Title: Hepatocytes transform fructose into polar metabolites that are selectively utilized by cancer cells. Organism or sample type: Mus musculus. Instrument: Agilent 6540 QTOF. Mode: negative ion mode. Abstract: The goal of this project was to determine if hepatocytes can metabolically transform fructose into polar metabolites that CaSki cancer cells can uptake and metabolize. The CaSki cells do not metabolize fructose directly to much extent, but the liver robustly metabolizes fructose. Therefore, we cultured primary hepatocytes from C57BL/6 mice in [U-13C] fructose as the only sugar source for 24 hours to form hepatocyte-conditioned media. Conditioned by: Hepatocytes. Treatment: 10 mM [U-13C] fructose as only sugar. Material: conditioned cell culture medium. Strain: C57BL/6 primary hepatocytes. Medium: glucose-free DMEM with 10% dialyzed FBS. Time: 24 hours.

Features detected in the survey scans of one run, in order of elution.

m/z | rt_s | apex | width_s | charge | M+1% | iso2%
588.805 | 708 | 1.5e3 | 14 | - | - | -
416.838 | 708 | 1.3e3 | 14 | - | - | -
1406.721 | 708 | 1.3e3 | 9 | - | - | -
646.838 | 708 | 8.6e2 | 12 | - | - | -
226.879 | 708 | 7.0e2 | 25 | - | - | -
1582.678 | 708 | 6.8e2 | 10 | - | - | -
510.808 | 708 | 6.8e2 | 8 | - | - | -
787.120 | 708 | 6.6e2 | 8 | - | - | -
536.932 | 708 | 6.6e2 | 9 | - | - | -
294.907 | 709 | 1.6e3 | 13 | - | - | -
230.989 | 709 | 1.4e3 | 55 | - | - | -
388.875 | 709 | 1.2e3 | 17 | - | - | -
79.959 | 709 | 1.2e3 | 10 | - | - | -
118.944 | 709 | 6.5e2 | 7 | - | - | -
764.767 | 709 | 6.4e2 | 9 | - | - | -
86.976 | 710 | 2.0e3 | 15 | - | - | -
403.837 | 710 | 1.8e3 | 46 | - | - | -
486.849 | 710 | 6.3e2 | 10 | - | - | -
374.884 | 711 | 1.2e3 | 25 | - | - | -
203.938 | 711 | 9.8e2 | 14 | - | - | -
263.890 | 711 | 7.7e2 | 17 | - | - | -
254.887 | 712 | 1.7e3 | 26 | - | - | -
438.973 | 712 | 1.0e3 | 7 | - | - | -
579.807 | 712 | 1.0e3 | 20 | - | - | -
224.880 | 712 | 8.5e2 | 17 | - | - | -
212.915 | 712 | 7.2e2 | 38 | - | - | -
902.780 | 712 | 6.7e2 | 15 | - | - | -
129.022 | 713 | 8.1e2 | 11 | - | - | -
1065.775 | 713 | 6.7e2 | 36 | - | - | -
125.904 | 713 | 6.5e2 | 14 | - | - | -
257.938 | 713 | 5.7e2 | 19 | - | - | -
346.878 | 714 | 1.1e3 | 31 | - | - | -
488.968 | 714 | 9.1e2 | 41 | - | - | -
200.957 | 715 | 1.4e3 | 32 | - | - | -
193.030 | 715 | 8.1e2 | 11 | - | - | -
114.941 | 715 | 6.9e2 | 8 | - | - | -
740.807 | 715 | 6.5e2 | 27 | - | - | -
254.890 | 716 | 1.1e3 | 24 | - | - | -
90.973 | 716 | 8.0e2 | 23 | - | - | -
564.840 | 716 | 6.8e2 | 28 | - | - | -
790.836 | 716 | 6.3e2 | 19 | - | - | -
966.804 | 717 | 1.6e3 | 26 | 1 | 26 | -
129.018 | 717 | 7.9e2 | 6 | - | - | -
703.852 | 717 | 6.6e2 | 18 | - | - | -
142.923 | 719 | 9.5e2 | 17 | - | - | -
97.043 | 719 | 7.9e2 | 7 | - | - | -
183.002 | 719 | 6.3e2 | 9 | - | - | -
258.884 | 719 | 5.9e2 | 15 | - | - | -
977.789 | 720 | 7.8e2 | 21 | 1 | 63 | -
314.953 | 721 | 1.4e3 | 40 | - | - | -
564.938 | 721 | 1.2e3 | 55 | - | - | -
140.983 | 721 | 1.0e3 | 13 | - | - | -
614.935 | 721 | 1.0e3 | 34 | - | - | -
203.942 | 721 | 1.0e3 | 25 | - | - | -
264.955 | 721 | 9.9e2 | 7 | - | - | -
995.824 | 721 | 8.4e2 | 27 | - | - | -
388.881 | 721 | 8.0e2 | 10 | - | - | -
1076.767 | 721 | 7.1e2 | 65 | - | - | -
115.006 | 721 | 7.0e2 | 14 | - | - | -
160.941 | 722 | 1.0e3 | 15 | - | - | -
282.987 | 723 | 8.8e2 | 18 | - | - | -
1083.814 | 723 | 7.9e2 | 19 | - | - | -
1112.845 | 723 | 6.9e2 | 45 | - | - | -
889.808 | 723 | 6.5e2 | 26 | - | - | -
438.975 | 724 | 1.0e3 | 9 | - | - | -
170.995 | 724 | 8.1e2 | 17 | - | - | -
534.877 | 724 | 7.5e2 | 39 | - | - | -
819.863 | 724 | 6.9e2 | 9 | - | - | -
664.929 | 724 | 5.9e2 | 5 | - | - | -
514.941 | 725 | 1.5e3 | 40 | - | - | -
982.006 | 725 | 8.4e2 | 69 | - | - | -
224.881 | 725 | 8.0e2 | 14 | - | - | -
158.997 | 725 | 6.9e2 | 21 | - | - | -
907.850 | 726 | 7.5e2 | 26 | - | - | -
444.978 | 727 | 1.1e3 | 106 | - | - | -
107.936 | 727 | 6.8e2 | 67 | - | - | -
703.844 | 727 | 6.1e2 | 8 | - | - | -
140.986 | 728 | 9.1e2 | 8 | - | - | -
129.021 | 728 | 6.4e2 | 5 | - | - | -
330.924 | 729 | 8.4e2 | 10 | - | - | -
180.993 | 729 | 7.3e2 | 15 | - | - | -
494.965 | 729 | 5.9e2 | 16 | - | - | -
902.771 | 730 | 1.0e3 | 41 | - | - | -
710.846 | 730 | 6.1e2 | 9 | - | - | -
90.974 | 731 | 7.7e2 | 20 | - | - | -
210.988 | 731 | 6.0e2 | 21 | - | - | -
114.938 | 732 | 7.8e2 | 30 | - | - | -
115.008 | 732 | 5.9e2 | 7 | - | - | -
292.953 | 733 | 1.1e3 | 37 | - | - | -
977.797 | 733 | 5.9e2 | 15 | - | - | -
281.937 | 734 | 8.8e2 | 27 | - | - | -
289.992 | 734 | 7.9e2 | 13 | - | - | -
112.989 | 734 | 6.6e2 | 11 | - | - | -
117.955 | 734 | 5.7e2 | 12 | - | - | -
150.998 | 735 | 1.1e3 | 31 | - | - | -
330.916 | 735 | 9.0e2 | 11 | - | - | -
166.980 | 735 | 8.6e2 | 35 | - | - | -
488.961 | 735 | 7.3e2 | 9 | - | - | -
726.805 | 736 | 1.8e3 | 61 | - | - | -
358.909 | 736 | 8.7e2 | 13 | - | - | -
345.987 | 736 | 6.0e2 | 23 | - | - | -
936.876 | 737 | 1.1e3 | 98 | - | - | -
120.994 | 737 | 1.0e3 | 10 | - | - | -
264.954 | 737 | 6.2e2 | 9 | - | - | -
282.988 | 738 | 6.3e2 | 10 | - | - | -
338.975 | 739 | 1.7e3 | 47 | - | - | -
170.998 | 739 | 7.2e2 | 11 | - | - | -
710.837 | 739 | 6.6e2 | 44 | - | - | -
128.037 | 739 | 6.1e2 | 35 | - | - | -
801.829 | 740 | 6.9e2 | 36 | - | - | -
106.005 | 740 | 6.1e2 | 23 | - | - | -
664.934 | 740 | 5.9e2 | 31 | - | - | -
683.275 | 741 | 1.3e3 | 208 | - | - | -
160.941 | 741 | 8.0e2 | 5 | - | - | -
129.013 | 741 | 6.4e2 | 10 | - | - | -
367.993 | 742 | 1.2e3 | 33 | - | - | -
368.990 | 742 | 8.7e2 | 19 | - | - | -
256.239 | 742 | 5.9e2 | 27 | - | - | -
239.981 | 742 | 5.9e2 | 14 | - | - | -
144.980 | 743 | 1.8e3 | 53 | - | - | -
367.989 | 743 | 1.3e3 | 25 | - | - | -
438.971 | 743 | 1.3e3 | 66 | - | - | -
283.267 | 743 | 1.2e3 | 35 | - | - | -
151.000 | 743 | 9.0e2 | 31 | - | - | -
115.004 | 743 | 7.6e2 | 18 | - | - | -
98.967 | 743 | 7.3e2 | 33 | - | - | -
241.002 | 743 | 6.4e2 | 8 | - | - | -
724.837 | 744 | 1.9e3 | 175 | - | - | -
290.996 | 744 | 1.1e3 | 18 | - | - | -
214.940 | 744 | 1.1e3 | 15 | - | - | -
534.873 | 744 | 5.8e2 | 6 | - | - | -
388.973 | 746 | 1.4e3 | 38 | - | - | -
230.991 | 746 | 1.3e3 | 14 | - | - | -
170.996 | 746 | 9.3e2 | 9 | - | - | -
386.042 | 746 | 8.4e2 | 14 | - | - | -
117.957 | 746 | 7.4e2 | 21 | - | - | -
298.001 | 746 | 6.7e2 | 14 | - | - | -
280.992 | 747 | 1.0e3 | 26 | - | - | -
240.997 | 747 | 6.8e2 | 10 | - | - | -
918.837 | 747 | 5.8e2 | 12 | - | - | -
160.947 | 748 | 8.8e2 | 7 | - | - | -
120.997 | 748 | 7.3e2 | 28 | - | - | -
1076.778 | 748 | 5.7e2 | 6 | - | - | -
274.911 | 749 | 1.8e3 | 7 | - | - | -
200.957 | 749 | 1.5e3 | 42 | - | - | -
330.911 | 749 | 6.8e2 | 18 | - | - | -
212.913 | 750 | 7.0e2 | 9 | - | - | -
205.038 | 750 | 6.4e2 | 13 | - | - | -
562.875 | 751 | 1.4e3 | 10 | - | - | -
86.977 | 751 | 6.5e2 | 11 | - | - | -
374.973 | 751 | 5.7e2 | 13 | - | - | -
514.938 | 752 | 8.6e2 | 8 | - | - | -
340.992 | 752 | 6.0e2 | 11 | - | - | -
87.007 | 752 | 5.9e2 | 31 | - | - | -
194.990 | 753 | 1.9e3 | 18 | - | - | -
358.912 | 753 | 6.9e2 | 11 | - | - | -
368.993 | 754 | 6.4e2 | 11 | - | - | -
78.964 | 754 | 5.8e2 | 15 | - | - | -
328.909 | 755 | 1.3e3 | 19 | - | - | -
298.005 | 755 | 7.1e2 | 18 | - | - | -
981.998 | 755 | 6.8e2 | 7 | - | - | -
168.996 | 755 | 5.9e2 | 7 | - | - | -
305.880 | 756 | 1.1e3 | 8 | - | - | -
614.941 | 756 | 6.9e2 | 13 | - | - | -
282.985 | 756 | 6.8e2 | 16 | - | - | -
346.873 | 757 | 1.2e3 | 58 | - | - | -
160.951 | 757 | 7.5e2 | 7 | - | - | -
95.985 | 757 | 7.5e2 | 15 | - | - | -
180.993 | 757 | 6.5e2 | 18 | - | - | -
289.989 | 757 | 6.4e2 | 17 | - | - | -
114.940 | 757 | 6.0e2 | 22 | - | - | -
111.009 | 758 | 1.9e3 | 74 | - | - | -
616.766 | 758 | 1.6e3 | 15 | - | - | -
351.314 | 758 | 1.3e3 | 19 | - | - | -
678.679 | 758 | 7.4e2 | 9 | - | - | -
674.685 | 758 | 6.7e2 | 7 | - | - | -
184.990 | 759 | 7.4e2 | 61 | - | - | -
676.681 | 759 | 6.7e2 | 19 | - | - | -
564.838 | 759 | 6.3e2 | 11 | - | - | -
182.997 | 759 | 6.2e2 | 7 | - | - | -
129.016 | 759 | 6.1e2 | 10 | - | - | -
290.992 | 760 | 9.8e2 | 11 | - | - | -
338.908 | 760 | 7.8e2 | 10 | - | - | -
104.001 | 760 | 6.7e2 | 52 | - | - | -
490.974 | 761 | 1.1e3 | 7 | - | - | -
90.972 | 761 | 7.4e2 | 36 | - | - | -
283.270 | 761 | 7.2e2 | 5 | - | - | -
117.955 | 761 | 6.5e2 | 11 | - | - | -
298.000 | 761 | 6.5e2 | 16 | - | - | -
140.984 | 762 | 1.3e3 | 80 | - | - | -
212.915 | 763 | 5.7e2 | 12 | - | - | -
166.984 | 765 | 9.1e2 | 17 | - | - | -
112.985 | 765 | 8.2e2 | 33 | - | - | -
179.002 | 765 | 5.8e2 | 6 | - | - | -
173.006 | 766 | 1.4e3 | 7 | - | - | -
348.877 | 766 | 7.4e2 | 21 | - | - | -
358.906 | 766 | 5.8e2 | 15 | - | - | -
210.986 | 766 | 5.8e2 | 8 | - | - | -
118.996 | 767 | 8.2e2 | 14 | - | - | -
328.909 | 768 | 1.3e3 | 48 | - | - | -
494.971 | 768 | 7.1e2 | 7 | - | - | -
562.880 | 769 | 1.4e3 | 81 | - | - | -
173.009 | 769 | 1.3e3 | 9 | - | - | -
117.958 | 769 | 6.7e2 | 13 | - | - | -
368.989 | 769 | 5.9e2 | 8 | - | - | -
280.987 | 770 | 1.4e3 | 38 | - | - | -
252.939 | 770 | 1.0e3 | 43 | - | - | -
112.986 | 770 | 8.4e2 | 34 | - | - | -
128.037 | 770 | 7.2e2 | 9 | - | - | -
900.802 | 771 | 1.3e3 | 104 | - | - | -
283.267 | 771 | 1.1e3 | 67 | - | - | -
528.893 | 771 | 1.0e3 | 39 | - | - | -
160.945 | 771 | 6.4e2 | 12 | - | - | -
514.940 | 773 | 8.9e2 | 26 | - | - | -
550.836 | 773 | 8.8e2 | 22 | - | - | -
348.872 | 773 | 7.3e2 | 12 | - | - | -
902.770 | 773 | 6.7e2 | 57 | - | - | -
352.942 | 774 | 1.2e3 | 8 | - | - | -
292.955 | 774 | 8.3e2 | 14 | - | - | -
134.019 | 775 | 7.1e2 | 10 | - | - | -
255.236 | 776 | 1.7e3 | 71 | - | - | -
129.019 | 776 | 7.7e2 | 22 | - | - | -
981.995 | 776 | 7.4e2 | 17 | - | - | -
194.990 | 777 | 1.6e3 | 49 | - | - | -
115.005 | 777 | 8.7e2 | 22 | - | - | -
147.034 | 777 | 7.1e2 | 8 | - | - | -
527.899 | 777 | 6.6e2 | 8 | - | - | -
352.949 | 778 | 1.4e3 | 13 | - | - | -
372.970 | 778 | 9.0e2 | 15 | - | - | -
122.992 | 778 | 6.9e2 | 28 | - | - | -
304.973 | 778 | 6.7e2 | 6 | - | - | -
104.002 | 778 | 5.9e2 | 16 | - | - | -
173.012 | 779 | 1.2e3 | 16 | - | - | -
305.877 | 779 | 8.0e2 | 14 | - | - | -
614.766 | 779 | 5.9e2 | 29 | - | - | -
564.940 | 780 | 7.6e2 | 14 | - | - | -
382.987 | 780 | 6.6e2 | 42 | - | - | -
230.991 | 781 | 1.3e3 | 26 | - | - | -
252.022 | 781 | 7.9e2 | 7 | - | - | -
488.964 | 781 | 7.3e2 | 12 | - | - | -
372.906 | 782 | 1.3e3 | 104 | - | - | -
350.319 | 782 | 5.8e2 | 9 | - | - | -
170.995 | 782 | 5.8e2 | 10 | - | - | -
440.987 | 782 | 5.7e2 | 18 | - | - | -
160.950 | 783 | 8.7e2 | 16 | - | - | -
120.997 | 783 | 6.2e2 | 21 | - | - | -
304.985 | 784 | 8.2e2 | 10 | - | - | -
527.892 | 784 | 7.4e2 | 13 | - | - | -
388.974 | 785 | 1.4e3 | 25 | - | - | -
105.938 | 785 | 1.4e3 | 86 | - | - | -
292.952 | 786 | 8.7e2 | 16 | - | - | -
348.876 | 786 | 7.4e2 | 8 | - | - | -
147.032 | 787 | 1.2e3 | 53 | - | - | -
234.930 | 787 | 1.1e3 | 6 | - | - | -
346.868 | 788 | 9.9e2 | 15 | - | - | -
282.986 | 789 | 8.6e2 | 18 | - | - | -
158.996 | 790 | 2.1e3 | 20 | - | - | -
388.972 | 790 | 1.5e3 | 35 | - | - | -
315.853 | 790 | 7.7e2 | 13 | - | - | -
107.935 | 790 | 7.3e2 | 36 | - | - | -
131.998 | 790 | 6.4e2 | 13 | - | - | -
144.980 | 791 | 1.8e3 | 42 | - | - | -
252.938 | 791 | 8.5e2 | 9 | - | - | -
330.910 | 791 | 7.5e2 | 41 | - | - | -
170.998 | 792 | 7.9e2 | 70 | - | - | -
118.997 | 793 | 8.4e2 | 19 | - | - | -
514.941 | 793 | 7.1e2 | 18 | - | - | -
160.950 | 793 | 7.0e2 | 5 | - | - | -
348.868 | 793 | 5.7e2 | 9 | - | - | -
230.993 | 794 | 1.2e3 | 15 | - | - | -
241.000 | 794 | 7.5e2 | 13 | - | - | -
703.645 | 794 | 7.4e2 | 10 | - | - | -
105.937 | 795 | 1.2e3 | 12 | - | - | -
488.968 | 795 | 8.5e2 | 46 | - | - | -
382.981 | 795 | 8.0e2 | 40 | - | - | -
878.822 | 795 | 7.6e2 | 45 | - | - | -
616.767 | 795 | 7.6e2 | 26 | - | - | -
104.000 | 795 | 5.9e2 | 31 | - | - | -
117.954 | 796 | 6.4e2 | 25 | - | - | -
194.932 | 797 | 1.2e3 | 9 | - | - | -
196.872 | 797 | 5.8e2 | 44 | - | - | -
234.928 | 798 | 1.1e3 | 14 | - | - | -
936.867 | 798 | 7.0e2 | 9 | - | - | -
282.986 | 798 | 6.9e2 | 10 | - | - | -
149.011 | 799 | 1.5e3 | 16 | - | - | -
438.969 | 799 | 1.0e3 | 29 | - | - | -
95.984 | 800 | 8.3e2 | 13 | - | - | -
348.873 | 800 | 6.3e2 | 14 | - | - | -
351.811 | 801 | 1.2e3 | 9 | - | - | -
280.990 | 801 | 1.2e3 | 14 | - | - | -
214.939 | 801 | 7.7e2 | 32 | - | - | -
245.883 | 801 | 7.2e2 | 19 | - | - | -
564.944 | 801 | 6.8e2 | 15 | - | - | -
230.991 | 803 | 1.3e3 | 30 | - | - | -
208.020 | 803 | 1.1e3 | 29 | - | - | -
518.278 | 804 | 6.6e2 | 8 | - | - | -
106.005 | 805 | 7.0e2 | 57 | - | - | -
134.022 | 805 | 6.7e2 | 12 | - | - | -
223.005 | 805 | 5.9e2 | 8 | - | - | -
160.948 | 805 | 5.7e2 | 18 | - | - | -
225.009 | 806 | 1.1e3 | 14 | - | - | -
292.949 | 806 | 7.4e2 | 13 | - | - | -
129.020 | 806 | 5.7e2 | 26 | - | - | -
350.317 | 807 | 1.9e3 | 125 | - | - | -
461.254 | 807 | 9.4e2 | 57 | - | - | -
304.980 | 807 | 7.8e2 | 13 | - | - | -
196.943 | 808 | 1.7e3 | 9 | - | - | -
341.317 | 808 | 6.1e2 | 8 | - | - | -
210.993 | 809 | 9.7e2 | 28 | - | - | -
98.965 | 809 | 6.8e2 | 62 | - | - | -
201.417 | 809 | 5.9e2 | 12 | - | - | -
348.876 | 809 | 5.7e2 | 8 | - | - | -
689.157 | 810 | 6.1e2 | 10 | - | - | -
982.006 | 811 | 9.0e2 | 62 | - | - | -
118.998 | 811 | 7.6e2 | 6 | - | - | -
200.959 | 812 | 1.0e3 | 24 | - | - | -
680.148 | 812 | 7.3e2 | 11 | - | - | -
120.998 | 813 | 8.6e2 | 20 | - | - | -
341.312 | 813 | 6.5e2 | 31 | - | - | -
703.637 | 814 | 1.4e3 | 76 | - | - | -
280.987 | 814 | 1.2e3 | 11 | - | - | -
209.015 | 814 | 8.8e2 | 23 | - | - | -
550.848 | 814 | 7.2e2 | 18 | - | - | -
158.995 | 815 | 1.4e3 | 28 | - | - | -
149.009 | 815 | 8.7e2 | 8 | - | - | -
214.942 | 815 | 7.1e2 | 27 | - | - | -
346.819 | 816 | 1.4e3 | 11 | - | - | -
125.902 | 816 | 7.6e2 | 6 | - | - | -
348.870 | 816 | 6.5e2 | 5 | - | - | -
315.853 | 817 | 1.0e3 | 42 | - | - | -
115.005 | 817 | 1.0e3 | 36 | - | - | -
194.871 | 817 | 5.9e2 | 8 | - | - | -
579.802 | 819 | 1.1e3 | 68 | - | - | -
180.994 | 819 | 7.1e2 | 21 | - | - | -
134.020 | 819 | 6.2e2 | 7 | - | - | -
430.292 | 820 | 1.9e3 | 97 | - | - | -
351.817 | 820 | 1.4e3 | 51 | - | - | -
245.883 | 820 | 1.1e3 | 33 | - | - | -
335.909 | 821 | 8.7e2 | 19 | - | - | -
388.972 | 822 | 1.3e3 | 5 | - | - | -
900.807 | 822 | 7.8e2 | 4 | - | - | -
226.004 | 822 | 7.2e2 | 34 | - | - | -
219.917 | 823 | 1.1e3 | 11 | - | - | -
464.871 | 823 | 1.1e3 | 16 | - | - | -
224.875 | 823 | 8.7e2 | 12 | - | - | -
143.905 | 823 | 8.5e2 | 13 | - | - | -
230.927 | 823 | 7.2e2 | 8 | - | - | -
290.805 | 824 | 8.2e2 | 10 | - | - | -
324.864 | 824 | 6.8e2 | 8 | - | - | -
144.911 | 825 | 1.7e3 | 7 | - | - | -
113.939 | 825 | 1.6e3 | 12 | - | - | -
286.930 | 825 | 1.3e3 | 8 | - | - | -
322.977 | 825 | 7.0e2 | 14 | - | - | -
212.913 | 826 | 1.7e3 | 18 | - | - | -
252.938 | 826 | 1.1e3 | 19 | - | - | -
199.959 | 826 | 5.9e2 | 12 | - | - | -
518.279 | 828 | 7.8e2 | 17 | - | - | -
900.799 | 829 | 8.8e2 | 34 | - | - | -
95.984 | 830 | 7.1e2 | 15 | - | - | -
372.973 | 830 | 6.4e2 | 5 | - | - | -
144.979 | 831 | 1.5e3 | 9 | - | - | -
117.957 | 831 | 7.2e2 | 10 | - | - | -
120.995 | 831 | 7.1e2 | 62 | - | - | -
214.941 | 831 | 5.8e2 | 18 | - | - | -
241.002 | 832 | 1.2e3 | 35 | - | - | -
230.993 | 832 | 9.3e2 | 19 | - | - | -
170.997 | 832 | 6.2e2 | 10 | - | - | -
166.058 | 833 | 1.4e3 | 25 | - | - | -
200.956 | 833 | 1.2e3 | 17 | - | - | -
352.941 | 833 | 1.2e3 | 17 | - | - | -
60.994 | 833 | 9.6e2 | 205 | - | - | -
140.985 | 833 | 8.5e2 | 6 | - | - | -
125.902 | 833 | 7.6e2 | 34 | - | - | -
160.949 | 833 | 7.3e2 | 26 | - | - | -
612.763 | 833 | 6.8e2 | 38 | - | - | -
274.886 | 834 | 1.5e3 | 11 | - | - | -
726.808 | 834 | 1.1e3 | 34 | - | - | -
346.822 | 834 | 9.5e2 | 16 | - | - | -
358.913 | 834 | 5.8e2 | 29 | - | - | -
210.993 | 835 | 1.2e3 | 17 | - | - | -
194.931 | 835 | 1.2e3 | 6 | - | - | -
208.020 | 836 | 7.2e2 | 24 | - | - | -
180.994 | 837 | 6.8e2 | 9 | - | - | -
194.928 | 838 | 1.2e3 | 16 | - | - | -
290.992 | 838 | 6.6e2 | 9 | - | - | -
225.010 | 838 | 5.8e2 | 17 | - | - | -
140.984 | 839 | 1.1e3 | 38 | - | - | -
352.316 | 839 | 9.1e2 | 51 | - | - | -
330.908 | 839 | 6.8e2 | 13 | - | - | -
283.272 | 840 | 1.0e3 | 9 | - | - | -
123.904 | 840 | 9.0e2 | 14 | - | - | -
130.998 | 840 | 7.1e2 | 18 | - | - | -
494.975 | 840 | 6.9e2 | 77 | - | - | -
178.009 | 841 | 1.1e3 | 19 | - | - | -
346.817 | 842 | 1.3e3 | 16 | - | - | -
107.937 | 843 | 7.9e2 | 36 | - | - | -
488.964 | 843 | 7.8e2 | 31 | - | - | -
253.003 | 843 | 7.4e2 | 14 | - | - | -
223.003 | 843 | 7.0e2 | 7 | - | - | -
461.260 | 844 | 7.2e2 | 13 | - | - | -
